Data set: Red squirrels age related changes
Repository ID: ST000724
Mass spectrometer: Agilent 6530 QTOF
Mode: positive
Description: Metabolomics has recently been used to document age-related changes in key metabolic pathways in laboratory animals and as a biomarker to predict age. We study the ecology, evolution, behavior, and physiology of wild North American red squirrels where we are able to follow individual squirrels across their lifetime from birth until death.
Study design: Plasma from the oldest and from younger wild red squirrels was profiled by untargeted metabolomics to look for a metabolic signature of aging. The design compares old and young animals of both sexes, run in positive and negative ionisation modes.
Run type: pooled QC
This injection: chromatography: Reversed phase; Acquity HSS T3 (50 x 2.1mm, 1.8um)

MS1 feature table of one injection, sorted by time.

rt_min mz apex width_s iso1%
24.04 788.024 2.9e3 4 52
24.04 446.761 2.6e3 3 -
24.04 714.546 2.6e3 7 -
24.04 144.968 2.5e3 7 -
24.05 691.574 4.1e3 3 39
24.05 858.491 2.6e3 4 -
24.05 846.521 2.5e3 4 71
24.06 761.033 6.9e3 3 78
24.06 787.531 6.5e3 8 -
24.06 759.551 4.5e3 5 -
24.06 752.041 3.8e3 6 129
24.06 770.023 3.3e3 4 96
24.06 764.042 3.1e3 3 145
24.06 771.024 2.4e3 5 -
24.07 749.034 6.4e3 6 103
24.07 758.024 4.2e3 6 58
24.07 400.264 2.7e3 6 -
24.08 798.509 1.1e4 5 -
24.08 792.550 9.0e3 7 78
24.08 776.577 8.1e3 5 56
24.08 381.751 3.4e3 6 55
24.08 392.762 2.4e3 6 -
24.09 401.764 9.9e3 6 20
24.09 731.034 4.5e3 4 -
24.09 728.032 3.6e3 5 67
24.09 731.534 1.4e4 5 77
24.09 728.553 6.6e3 5 -
24.09 379.253 4.8e3 6 46
24.09 184.073 2.3e3 5 -
24.10 401.267 8.9e3 6 -
24.10 381.251 7.6e3 6 25
24.10 380.753 7.1e3 6 -
24.10 397.264 4.1e3 5 -
24.10 741.534 2.5e3 6 -
24.10 723.878 2.5e3 4 91
24.11 399.763 5.0e3 6 -
24.11 402.263 4.2e3 6 47
24.11 402.763 2.7e3 6 -
24.12 788.529 5.1e3 6 -
24.12 786.041 4.2e3 4 131
24.12 757.031 3.4e3 3 -
24.12 795.025 2.6e3 7 -
24.12 796.535 2.4e3 5 -
24.12 844.506 2.4e3 6 -
24.13 434.761 6.7e3 4 47
24.13 794.551 3.6e3 7 -
24.14 815.535 2.5e3 12 102
24.14 824.571 2.5e3 2 -
24.14 846.529 2.4e3 5 64
24.14 755.030 2.3e3 6 60
24.14 774.042 1.0e4 3 99
24.14 403.755 5.0e3 4 57
24.14 783.026 4.9e3 3 70
24.14 526.330 3.3e3 4 33
24.14 896.534 2.7e3 3 -
24.14 782.023 2.6e3 3 -
24.14 464.315 2.5e3 4 -
24.15 826.041 1.2e4 3 73
24.15 431.748 7.8e3 4 58
24.15 361.167 5.9e3 3 -
24.15 432.747 4.3e3 3 42
24.15 430.748 3.6e3 3 66
24.15 908.497 3.2e3 3 69
24.15 827.553 2.4e3 4 -
24.16 502.331 1.1e4 4 29
24.16 834.530 7.0e3 3 81
24.16 794.545 3.9e3 3 -
24.16 707.546 3.4e3 3 -
24.16 890.525 3.2e3 3 53
24.16 795.034 2.9e3 3 -
24.16 817.548 2.4e3 4 -
24.17 764.528 7.8e3 3 52
24.17 800.536 7.4e3 4 85
24.17 813.542 6.0e3 3 113
24.17 391.754 4.5e3 3 59
24.17 804.037 4.2e3 4 -
24.17 810.026 3.4e3 5 -
24.18 822.532 3.9e3 4 91
24.18 824.023 2.6e3 6 -
24.19 760.567 3.1e3 8 -
24.23 797.022 2.6e3 6 -
24.24 740.528 1.4e4 5 47
24.24 797.521 7.9e3 5 88
24.24 714.508 3.1e3 4 42
24.24 406.741 9.1e3 7 55
24.24 775.530 8.8e3 6 81
24.24 407.739 5.5e3 4 42
24.24 762.528 4.4e3 5 -
24.24 785.011 3.8e3 3 55
24.24 419.251 3.6e3 10 -
24.25 751.572 9.8e3 4 50
24.25 337.165 5.5e3 11 25
24.25 285.131 3.7e3 9 39
24.25 840.509 2.7e3 4 -
24.25 405.740 2.6e3 5 49
24.25 678.545 2.5e3 4 -
24.26 792.042 6.9e3 5 35
24.26 384.272 3.7e3 4 50
24.26 846.536 2.8e3 4 -
24.26 335.154 2.8e3 12 -
24.26 820.545 2.3e3 9 -
24.27 173.961 6.3e3 6 -
24.27 615.262 5.4e3 6 44
24.27 367.337 5.1e3 4 36
24.27 824.571 4.9e3 3 67
24.27 101.965 4.8e3 6 -
24.27 142.990 4.6e3 6 -
24.27 182.967 4.6e3 8 -
24.27 716.558 3.7e3 5 -
24.27 116.986 3.5e3 8 -
24.27 777.030 2.8e3 8 55
24.27 725.555 2.4e3 7 -
24.28 145.954 1.3e4 8 9
24.28 794.565 1.2e4 5 56
24.28 99.969 1.1e4 9 -
24.28 140.995 1.0e4 9 -
24.28 141.960 8.6e3 9 -
24.28 127.957 6.5e3 6 -
24.28 857.584 5.1e3 8 -
24.28 182.970 4.6e3 8 -
24.28 878.564 4.4e3 5 60
24.28 159.982 3.8e3 7 -
24.28 884.496 3.6e3 7 63
24.28 174.959 3.2e3 6 -
24.28 138.972 2.9e3 8 -
24.28 113.976 2.3e3 6 -
24.29 802.555 7.8e3 6 -
24.29 385.755 5.5e3 4 54
24.29 767.571 4.7e3 6 -
24.29 872.534 3.3e3 5 57
24.29 777.542 2.5e3 8 -
24.29 816.548 6.6e3 9 -
24.29 810.536 6.4e3 8 76
24.29 420.749 5.8e3 9 47
24.29 786.569 4.3e3 8 -
24.29 866.520 3.5e3 6 60
24.29 404.763 2.5e3 6 61
24.29 167.009 2.4e3 9 -
24.30 792.550 1.3e4 7 44
24.30 419.749 1.2e4 10 46
24.30 418.749 3.9e3 11 -
24.30 763.052 3.7e3 4 71
24.30 402.771 2.5e3 5 68
24.31 372.272 8.0e3 4 45
24.31 617.278 2.8e3 5 42
24.32 822.529 6.3e3 8 86
24.32 817.050 5.6e3 6 -
24.32 504.346 4.7e3 5 28
24.32 821.538 2.5e3 9 -
24.33 813.542 1.3e4 5 102
24.34 430.748 3.1e3 4 56
24.34 825.541 9.0e3 4 98
24.34 835.030 4.4e3 4 -
24.34 385.168 3.9e3 4 30
24.34 847.537 2.8e3 8 89
24.34 838.553 2.6e3 4 112
24.35 835.555 5.3e3 3 -
24.35 431.749 4.8e3 5 81
24.35 435.769 4.6e3 4 64
24.35 755.596 3.0e3 3 -
24.35 838.542 2.5e3 6 115
24.35 704.569 2.5e3 6 -
24.35 444.261 2.4e3 4 -
24.35 444.758 2.4e3 4 -
24.36 739.572 9.5e3 3 -
24.36 423.766 8.5e3 4 41
24.36 772.567 6.2e3 7 35
24.36 817.550 5.2e3 9 49
24.36 836.033 3.9e3 7 79
24.36 378.271 3.5e3 3 -
24.36 787.528 2.4e3 4 -
24.37 478.330 1.2e4 6 28
24.37 815.042 5.4e3 8 63
24.37 591.263 4.7e3 13 48
24.37 824.030 4.0e3 7 73
24.38 361.168 5.2e3 3 28
24.38 815.050 4.8e3 7 71
24.38 812.554 2.8e3 6 -
24.39 811.030 6.4e3 4 56
24.39 790.561 3.4e3 4 58
24.39 810.017 2.4e3 3 -
24.41 720.557 2.3e3 4 54
24.42 790.042 3.2e3 6 -
24.42 798.525 2.4e3 3 -
24.49 833.585 1.4e4 6 30
24.49 716.522 7.3e3 4 49
24.50 786.531 8.0e3 3 75
24.50 790.543 6.6e3 4 47
24.50 337.167 5.9e3 11 -
24.50 854.566 4.3e3 4 58
24.50 591.263 4.2e3 4 45
24.50 381.351 3.6e3 4 33
24.50 789.539 3.4e3 5 90
24.50 406.746 3.0e3 4 53
24.50 799.034 2.6e3 6 108
24.50 740.544 2.3e3 5 45
24.51 478.329 1.1e4 4 25
24.51 407.748 5.2e3 4 45
24.51 754.573 4.9e3 4 52
24.51 797.582 4.0e3 6 -
24.51 420.257 3.2e3 5 -
24.51 410.763 3.2e3 4 53
24.51 406.751 2.8e3 5 57
24.52 814.565 6.3e3 3 -
24.52 806.053 4.6e3 3 -
24.52 812.032 4.6e3 5 -
24.52 743.600 3.3e3 3 47
24.52 756.556 3.1e3 6 53
24.52 842.549 2.4e3 4 -
24.53 802.547 1.1e4 3 104
24.53 772.580 7.2e3 6 -
24.53 141.959 3.9e3 4 -
24.54 827.554 7.3e3 4 110
24.54 820.582 7.3e3 4 57
24.54 361.167 4.3e3 3 22
24.54 432.756 3.9e3 4 57
24.54 836.545 3.8e3 3 111
24.54 730.573 3.5e3 4 -
24.55 768.578 1.2e4 4 44
24.55 815.557 7.5e3 4 98
24.56 824.545 4.1e3 4 83
24.56 826.042 2.5e3 3 70
24.61 791.567 4.1e3 7 -
24.62 812.548 9.0e3 5 87
24.62 791.574 4.9e3 8 -
24.63 504.346 9.8e3 9 33
24.63 764.526 5.5e3 4 54
24.63 805.058 4.2e3 6 -
24.63 339.167 2.7e3 7 -
24.64 430.381 9.0e3 3 -
24.64 858.598 8.7e3 9 -
24.64 420.756 5.2e3 8 55
24.64 617.278 4.7e3 10 40
24.64 429.372 3.4e3 4 -
24.64 419.756 3.2e3 7 -
24.64 783.045 2.8e3 4 -
24.64 886.512 2.5e3 7 59
24.64 421.753 2.3e3 8 42
24.64 184.985 1.4e4 4 8
24.64 168.983 1.1e4 4 16
24.64 780.561 1.1e4 6 46
24.64 385.280 6.9e3 3 47
24.64 145.954 6.6e3 4 -
24.64 140.995 5.5e3 4 -
24.64 842.567 5.4e3 4 58
24.64 777.567 5.1e3 4 58
24.64 127.958 3.5e3 4 -
24.64 749.532 2.9e3 4 -
24.64 433.266 2.7e3 6 41
24.64 101.965 2.4e3 4 -
24.64 799.578 2.3e3 2 -
24.65 84.960 1.2e4 4 -
24.65 99.970 6.1e3 4 -
24.65 141.959 5.9e3 4 -
24.65 173.961 3.0e3 4 -
24.65 798.051 2.8e3 4 61
24.65 778.554 2.6e3 10 -
24.65 868.539 2.3e3 6 -
24.66 423.770 6.3e3 5 58
24.66 815.561 5.2e3 5 -
24.66 478.329 4.8e3 4 37
24.66 381.352 3.6e3 4 30
24.67 859.601 4.4e3 8 -
24.68 755.587 4.0e3 6 -
24.69 591.264 6.2e3 7 34
24.69 718.575 3.7e3 6 52
24.69 775.593 3.1e3 5 -
24.69 925.514 2.9e3 10 71
24.69 789.564 6.9e3 5 -
24.69 819.062 3.7e3 4 -
24.69 828.558 2.6e3 11 -
24.73 724.528 1.2e4 4 53
24.73 746.527 2.4e3 3 57
24.74 418.269 3.5e3 4 36
24.74 819.050 3.5e3 5 -
24.74 816.581 7.7e3 6 56
24.74 417.771 6.1e3 5 56
24.74 436.778 3.4e3 5 51
24.74 821.571 3.4e3 4 -
24.74 838.575 2.3e3 11 -
24.75 84.960 1.1e4 9 -
24.75 814.572 4.2e3 10 79
24.75 776.567 3.4e3 2 -
24.75 823.060 2.3e3 8 -
24.76 99.969 6.1e3 9 -
24.76 820.055 3.8e3 7 58
24.76 386.762 3.7e3 4 45
24.76 605.279 3.6e3 5 33
24.76 530.362 3.2e3 3 33
24.76 764.554 3.1e3 5 54
24.76 433.766 2.9e3 8 49
24.76 829.583 2.7e3 6 -
24.76 833.053 2.5e3 8 -
24.77 424.777 1.2e4 4 57
24.77 168.982 1.1e4 9 17
24.77 791.563 5.5e3 4 -
24.77 140.995 5.3e3 5 -
24.77 492.345 4.8e3 5 36
24.77 337.166 4.2e3 5 -
24.77 127.959 3.0e3 5 -
24.78 800.565 3.5e3 5 94
24.78 414.759 2.8e3 3 59
24.78 776.579 2.5e3 3 -
24.79 798.058 6.0e3 4 35
24.79 730.543 2.8e3 5 -
24.79 826.053 2.7e3 8 73
24.79 700.528 2.6e3 4 -
24.79 816.568 5.2e3 5 80
24.81 506.361 4.8e3 5 33
24.81 619.294 3.8e3 6 40
24.81 422.257 2.5e3 5 58
24.81 433.266 2.5e3 7 -
24.82 803.557 1.2e4 5 103
24.82 420.756 9.6e3 6 56
24.83 813.042 5.8e3 5 54
24.83 788.588 4.8e3 4 -
24.84 742.540 1.4e4 3 45
24.84 421.758 5.4e3 6 26
24.84 796.061 3.4e3 3 -
24.84 403.776 2.8e3 7 63
24.84 790.570 1.4e4 4 -
24.84 759.603 5.7e3 3 -
24.85 792.053 7.6e3 3 32
24.85 801.044 4.0e3 5 83
24.85 823.604 3.3e3 6 -
24.85 795.062 2.7e3 6 -
24.85 425.275 2.5e3 2 -
24.85 840.584 2.3e3 4 -
24.86 818.601 1.4e4 4 56
24.86 750.543 1.0e4 4 46
24.86 766.569 6.4e3 5 58
24.91 788.045 2.7e3 7 -
24.92 788.546 9.7e3 5 72
24.92 766.574 6.6e3 8 -
24.92 781.057 5.3e3 6 38
24.92 771.572 5.0e3 5 93
24.92 718.539 4.5e3 5 49
24.93 339.183 8.8e3 7 18
24.93 591.263 5.1e3 7 47
24.93 776.561 3.2e3 6 -
24.93 801.053 2.5e3 5 79
24.94 758.577 7.7e3 8 51
24.94 407.757 4.5e3 7 46
24.94 421.267 4.4e3 7 78
24.94 790.556 3.8e3 5 51
24.94 844.550 3.7e3 6 -
24.94 805.064 3.7e3 5 128
24.94 702.544 3.2e3 5 55
24.94 862.516 3.1e3 6 -
24.94 801.566 3.0e3 3 -
24.94 726.544 5.7e3 5 45
24.94 802.570 4.4e3 5 61
24.94 127.957 4.4e3 7 -
24.94 808.068 2.8e3 4 -
24.94 391.776 2.5e3 8 -
24.95 140.995 6.3e3 8 -
24.95 733.622 6.0e3 6 57
24.95 820.069 4.0e3 5 -
24.95 825.568 3.9e3 7 78
24.95 173.962 3.7e3 8 -
24.95 142.990 2.5e3 9 -
24.95 806.056 2.4e3 6 64
24.96 817.062 6.4e3 5 -
24.96 819.584 6.4e3 5 -
24.96 425.770 5.9e3 5 51
24.96 797.066 3.6e3 4 -
24.96 826.056 3.2e3 6 96
24.96 116.986 2.8e3 7 -
24.96 850.557 2.6e3 6 -
24.97 145.954 8.9e3 8 11
24.97 738.542 4.2e3 5 43
24.97 182.970 2.9e3 4 -
24.97 828.562 2.4e3 7 68
24.98 416.780 1.1e4 5 49
24.98 506.361 8.8e3 7 30
24.98 748.585 8.1e3 5 46
24.98 141.959 6.6e3 8 -
24.98 834.074 5.4e3 4 -
24.99 853.568 6.5e3 4 109
24.99 862.559 3.9e3 3 74
24.99 842.564 3.6e3 4 80
24.99 426.768 3.3e3 5 43
24.99 385.169 3.2e3 4 -
24.99 837.059 2.6e3 3 73
24.99 855.063 2.3e3 5 43
24.99 756.585 4.5e3 8 -
24.99 619.294 4.2e3 7 42
24.99 445.765 4.1e3 5 -
24.99 167.009 2.6e3 6 -
25.00 814.554 7.8e3 3 -
25.00 99.969 7.4e3 7 -
25.00 732.590 2.9e3 4 -
25.00 101.965 2.9e3 7 -
25.00 775.580 2.8e3 4 59
25.00 444.764 2.5e3 4 61
25.01 752.559 1.2e4 4 45
25.01 820.582 9.2e3 7 65
25.01 767.599 5.0e3 3 -
25.01 860.610 4.4e3 9 -
25.01 404.781 3.4e3 3 52
